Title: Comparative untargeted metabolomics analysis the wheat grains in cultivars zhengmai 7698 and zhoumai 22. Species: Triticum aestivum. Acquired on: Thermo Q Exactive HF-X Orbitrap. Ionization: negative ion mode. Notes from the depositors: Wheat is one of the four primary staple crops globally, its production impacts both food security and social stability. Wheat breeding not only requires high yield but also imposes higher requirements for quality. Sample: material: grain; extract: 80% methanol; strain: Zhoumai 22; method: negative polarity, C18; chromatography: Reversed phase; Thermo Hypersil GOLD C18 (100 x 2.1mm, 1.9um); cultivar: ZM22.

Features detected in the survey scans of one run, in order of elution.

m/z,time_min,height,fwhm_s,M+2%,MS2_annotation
161.0445,0.13,1.4e7,4,3,
121.0283,0.13,1.2e7,4,-,
161.0446,0.47,1.0e7,1,-,
141.0183,0.50,1.0e7,3,1,
121.0284,0.52,2.8e7,6,-,
161.0446,0.52,1.6e7,3,-,
207.0506,0.53,1.1e7,5,-,
174.9554,0.54,1.9e8,3,1,
304.9142,0.54,3.9e7,2,3,
242.9435,0.54,2.5e7,2,2,
112.9845,0.54,1.7e7,3,-,
160.9760,0.54,1.6e7,2,-,
161.0447,0.54,1.3e7,4,-,
178.9771,0.54,1.2e7,3,60,
146.9603,0.54,1.0e7,1,-,
116.9274,0.55,1.9e7,4,-,
134.8643,0.55,1.8e7,5,-,
112.9845,0.55,1.7e7,5,-,
121.0284,0.60,2.2e7,4,-,
132.8668,0.63,1.1e7,2,-,
112.9845,0.68,1.5e7,5,-,
134.8643,0.70,1.0e7,4,-,
112.9845,0.77,1.5e7,1,-,
112.9844,0.80,1.7e7,2,-,
112.9845,0.89,1.6e7,8,-,
121.0284,0.95,2.1e7,14,-,
112.9845,1.00,1.6e7,5,-,
121.0284,1.02,2.1e7,5,-,
130.9825,1.09,1.0e7,1,-,
160.8411,1.09,9.9e6,2,-,
159.9782,1.10,2.2e7,2,-,
226.9656,1.11,1.2e7,8,15,
148.9487,1.11,1.1e7,6,45,
262.9300,1.14,1.4e7,6,61,
386.9392,1.14,6.7e7,5,-,
387.9404,1.14,3.0e7,5,-,
500.9196,1.14,1.6e7,5,-,
502.9177,1.14,1.1e7,5,22,
501.9208,1.14,1.0e7,4,-,
158.9776,1.15,2.7e8,7,15,
272.9589,1.15,2.6e8,5,27,
388.9367,1.15,3.0e7,5,13,
307.9069,1.15,1.8e7,5,-,
130.9825,1.16,3.8e7,7,15,
288.9364,1.16,3.4e7,5,13,
402.9165,1.16,2.1e7,4,27,
244.9637,1.16,1.0e7,5,54,
128.9580,1.18,1.5e7,3,-,
242.9396,1.19,2.8e7,3,21,
440.8817,1.19,2.0e7,2,-,
394.8885,1.19,1.1e7,3,32,
410.8627,1.20,3.7e7,3,36,
326.9013,1.20,3.0e7,2,29,
464.8049,1.22,5.1e7,3,36,
548.7666,1.22,4.6e7,3,46,
632.7281,1.22,3.6e7,3,53,
716.6897,1.22,3.1e7,3,67,
800.6512,1.22,2.8e7,3,70,
884.6123,1.22,2.0e7,3,79,
364.8696,1.22,1.5e7,3,21,
532.7925,1.22,1.3e7,3,37,
616.7541,1.22,1.2e7,3,43,
448.8311,1.22,1.2e7,3,29,
700.7157,1.22,1.2e7,3,50,
968.5729,1.22,1.1e7,3,99,
784.6773,1.22,1.1e7,3,62,
280.9083,1.22,1.1e7,3,-,
128.9584,1.23,1.5e8,4,8,
380.8437,1.23,7.6e7,3,29,
296.8822,1.23,7.5e7,4,22,
212.9204,1.23,1.7e7,4,15,
387.1146,1.25,3.2e7,3,-,
471.0759,1.25,1.8e7,3,-,
370.8151,1.25,1.7e7,2,-,
286.8537,1.25,1.6e7,2,-,
215.0072,1.25,1.3e7,3,-,
372.8125,1.25,1.0e7,2,-,
454.7767,1.25,1.0e7,2,-,
118.9296,1.26,2.0e7,2,-,
108.9005,1.26,1.2e7,2,-,
110.8979,1.27,4.2e7,2,-,
173.1036,1.27,4.0e7,5,-,C6H14N4O2 [M-H]-
154.0613,1.27,3.1e7,4,-,C6H8N3O2-
204.9782,1.27,2.6e7,3,40,
332.6969,1.27,2.0e7,2,-,
334.6941,1.27,1.5e7,2,-,
258.7641,1.27,1.0e7,3,-,
330.6996,1.27,1.0e7,3,-,
131.0451,1.28,3.2e8,3,1,
160.8411,1.28,5.8e7,3,94,
170.9013,1.28,3.4e7,3,-,
451.0181,1.28,3.4e7,3,68,
113.0344,1.28,3.2e7,3,-,
114.0184,1.28,2.1e7,4,-,
164.8352,1.28,1.8e7,3,-,
526.9478,1.28,1.1e7,3,-,
524.9505,1.28,9.9e6,3,-,
145.0608,1.29,4.4e7,3,-,
172.8985,1.29,1.1e7,4,-,
132.0291,1.30,2.1e8,4,1,
